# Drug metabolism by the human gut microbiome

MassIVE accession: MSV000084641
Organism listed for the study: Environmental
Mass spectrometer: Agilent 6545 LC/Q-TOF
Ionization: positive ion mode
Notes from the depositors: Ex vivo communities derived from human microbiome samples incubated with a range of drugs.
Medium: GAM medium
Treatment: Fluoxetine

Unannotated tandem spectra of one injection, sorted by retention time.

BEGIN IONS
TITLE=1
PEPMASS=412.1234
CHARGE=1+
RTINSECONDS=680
117.030 100
147.038 61
116.021 36
117.068 34
133.023 13
146.076 8
118.031 7
122.070 5
121.067 4
250.093 3
192.955 3
252.101 3
109.073 3
298.148 3
183.048 3
265.144 3
219.077 2
115.054 2
110.093 2
225.076 2
252.118 2
364.978 2
END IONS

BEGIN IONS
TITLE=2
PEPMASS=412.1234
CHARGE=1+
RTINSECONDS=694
117.029 100
117.069 44
116.020 28
147.039 28
133.021 16
250.093 6
140.142 3
142.123 3
118.071 3
118.031 3
174.060 3
102.059 3
144.049 2
134.033 2
135.113 2
148.043 2
130.087 2
136.038 2
183.000 2
103.040 2
146.933 2
139.051 2
END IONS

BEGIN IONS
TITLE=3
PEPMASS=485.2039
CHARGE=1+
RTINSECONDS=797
117.069 100
174.114 54
134.096 28
160.111 26
173.105 8
175.120 6
220.119 5
130.063 5
233.127 5
132.080 4
118.075 4
115.053 3
176.070 3
323.173 3
129.065 2
117.114 2
439.191 2
159.094 2
251.067 1
104.061 1
148.051 1
161.112 1
END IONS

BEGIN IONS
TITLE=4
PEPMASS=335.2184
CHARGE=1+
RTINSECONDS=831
123.079 100
185.149 61
109.053 49
205.154 48
120.073 45
106.979 44
121.083 38
214.055 37
162.051 34
181.071 30
156.082 29
163.078 29
191.098 28
135.083 28
197.041 25
122.073 25
290.103 20
289.030 20
237.150 14
149.055 14
147.107 13
270.133 11
END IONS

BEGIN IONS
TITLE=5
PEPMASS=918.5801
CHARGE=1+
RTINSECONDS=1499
640.283 100
918.576 92
886.552 89
639.276 57
580.260 56
608.254 35
607.252 34
622.270 31
579.258 28
565.243 23
800.552 21
566.244 21
552.268 15
504.245 14
621.269 14
553.274 13
581.265 11
521.257 11
503.241 10
859.564 9
606.241 9
548.232 8
END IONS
